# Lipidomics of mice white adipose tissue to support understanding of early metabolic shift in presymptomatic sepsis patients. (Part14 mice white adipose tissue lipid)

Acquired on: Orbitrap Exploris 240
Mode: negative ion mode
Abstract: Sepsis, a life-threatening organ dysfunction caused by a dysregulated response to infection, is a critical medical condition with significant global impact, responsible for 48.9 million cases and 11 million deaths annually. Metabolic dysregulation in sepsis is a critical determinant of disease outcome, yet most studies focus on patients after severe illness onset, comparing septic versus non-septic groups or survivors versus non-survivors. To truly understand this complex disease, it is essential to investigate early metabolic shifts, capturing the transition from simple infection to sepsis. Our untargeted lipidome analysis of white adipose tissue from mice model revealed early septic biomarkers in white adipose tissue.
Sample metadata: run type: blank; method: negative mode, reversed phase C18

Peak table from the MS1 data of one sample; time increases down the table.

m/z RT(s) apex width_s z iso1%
745.140 1277 3.0e4 7 - -
241.057 1277 2.4e4 12 - -
429.877 1278 4.5e4 19 - -
293.884 1278 4.0e4 9 - -
588.819 1278 3.5e4 21 - -
240.059 1278 3.0e4 37 - -
412.809 1278 2.6e4 5 - -
620.789 1278 2.6e4 8 - -
227.796 1278 5.7e4 15 - -
427.858 1278 4.9e4 21 - -
238.875 1278 4.3e4 14 - -
254.924 1278 3.4e4 28 - -
237.954 1278 2.9e4 4 - -
303.912 1278 2.8e4 6 - -
241.883 1278 2.4e4 11 - -
211.831 1279 2.5e4 4 - -
878.217 1279 2.5e4 3 - -
574.839 1280 3.6e4 19 - -
595.121 1280 3.1e4 8 - -
951.237 1280 2.3e4 9 - -
310.905 1280 3.7e4 18 - -
752.751 1280 3.2e4 10 - -
420.892 1280 3.0e4 11 - -
752.814 1281 4.8e4 15 - -
764.779 1281 4.1e4 5 - -
585.820 1281 2.9e4 7 - -
637.772 1281 2.8e4 14 - -
879.214 1281 2.7e4 4 - -
521.991 1282 3.8e4 29 - -
289.949 1282 2.7e4 17 - -
684.826 1282 5.5e4 19 - -
898.749 1282 4.2e4 21 - -
227.496 1282 2.4e4 15 - -
920.681 1283 3.5e4 7 - -
388.874 1283 3.4e4 19 - -
452.844 1283 3.3e4 11 - -
746.797 1283 3.0e4 23 - -
617.842 1283 2.5e4 3 - -
277.184 1283 2.4e4 4 - -
846.736 1284 3.7e4 8 - -
972.692 1284 3.5e4 8 - -
748.744 1284 3.2e4 37 - -
790.784 1284 2.7e4 5 - -
904.705 1284 3.7e4 19 - -
814.783 1284 3.6e4 12 - -
201.802 1284 2.8e4 11 - -
462.818 1284 2.8e4 9 - -
373.904 1284 2.5e4 23 - -
650.748 1285 2.8e4 7 - -
790.723 1286 3.8e4 12 - -
722.733 1286 3.7e4 13 - -
624.792 1286 2.3e4 5 - -
817.733 1286 3.1e4 7 - -
280.905 1287 2.7e4 37 - -
744.140 1287 2.3e4 6 - -
634.761 1288 3.4e4 32 - -
634.817 1288 3.1e4 11 - -
535.822 1288 2.5e4 15 - -
620.790 1288 2.4e4 3 - -
384.875 1288 3.5e4 10 - -
244.895 1289 4.0e4 25 - -
275.879 1289 2.9e4 14 - -
238.875 1289 2.9e4 3 - -
256.941 1289 2.8e4 7 - -
213.873 1290 5.1e4 19 - -
478.817 1290 4.8e4 6 - -
236.929 1290 3.7e4 5 - -
323.900 1290 2.6e4 7 - -
488.829 1290 2.6e4 4 - -
810.717 1290 2.4e4 8 - -
419.896 1290 4.1e4 22 - -
385.892 1291 2.8e4 7 - -
817.732 1291 2.6e4 19 - -
651.103 1292 3.4e4 9 - -
596.009 1292 3.0e4 28 - -
506.852 1292 2.9e4 28 - -
503.066 1292 2.7e4 8 - -
686.770 1292 2.4e4 5 - -
569.786 1293 3.5e4 19 - -
805.196 1293 3.4e4 25 - -
429.877 1294 2.7e4 4 - -
304.902 1294 2.6e4 9 - -
524.789 1294 2.8e4 19 - -
230.874 1294 2.3e4 8 - -
722.796 1295 3.4e4 15 - -
554.804 1295 2.4e4 13 - -
633.821 1296 2.7e4 23 - -
232.915 1296 3.2e4 37 - -
457.878 1296 2.5e4 5 - -
281.950 1297 6.0e4 3 - -
323.900 1297 5.1e4 7 - -
306.909 1297 4.1e4 28 - -
509.819 1297 3.7e4 7 - -
242.887 1297 3.6e4 10 - -
324.882 1297 3.3e4 15 - -
207.919 1297 3.2e4 11 - -
437.814 1297 2.7e4 14 - -
227.931 1297 2.5e4 9 - -
650.790 1298 3.8e4 9 - -
582.759 1298 3.1e4 21 - -
447.972 1298 2.5e4 9 - -
535.822 1299 2.9e4 15 - -
315.075 1299 2.3e4 9 - -
805.196 1300 3.0e4 16 - -
438.893 1302 2.4e4 23 - -
494.106 1303 2.5e4 8 - -
651.104 1304 3.2e4 11 - -
312.903 1304 2.7e4 23 - -
515.851 1304 3.2e4 22 - -
235.827 1304 3.0e4 5 - -
252.916 1304 2.7e4 11 - -
304.902 1304 2.6e4 14 - -
332.749 1304 2.4e4 9 - -
342.824 1304 2.3e4 5 - -
436.816 1304 2.3e4 6 - -
342.007 1305 2.4e4 4 - -
904.705 1306 3.3e4 18 - -
224.803 1307 2.8e4 13 - -
331.979 1307 2.7e4 19 - -
703.747 1308 2.6e4 9 - -
633.822 1309 2.4e4 9 - -
898.749 1309 3.0e4 5 - -
651.104 1311 2.7e4 6 - -
514.772 1312 3.3e4 22 - -
722.734 1312 3.1e4 22 - -
722.795 1313 2.9e4 5 - -
506.852 1314 2.6e4 7 - -
427.858 1316 3.6e4 11 - -
342.886 1317 2.3e4 7 - -
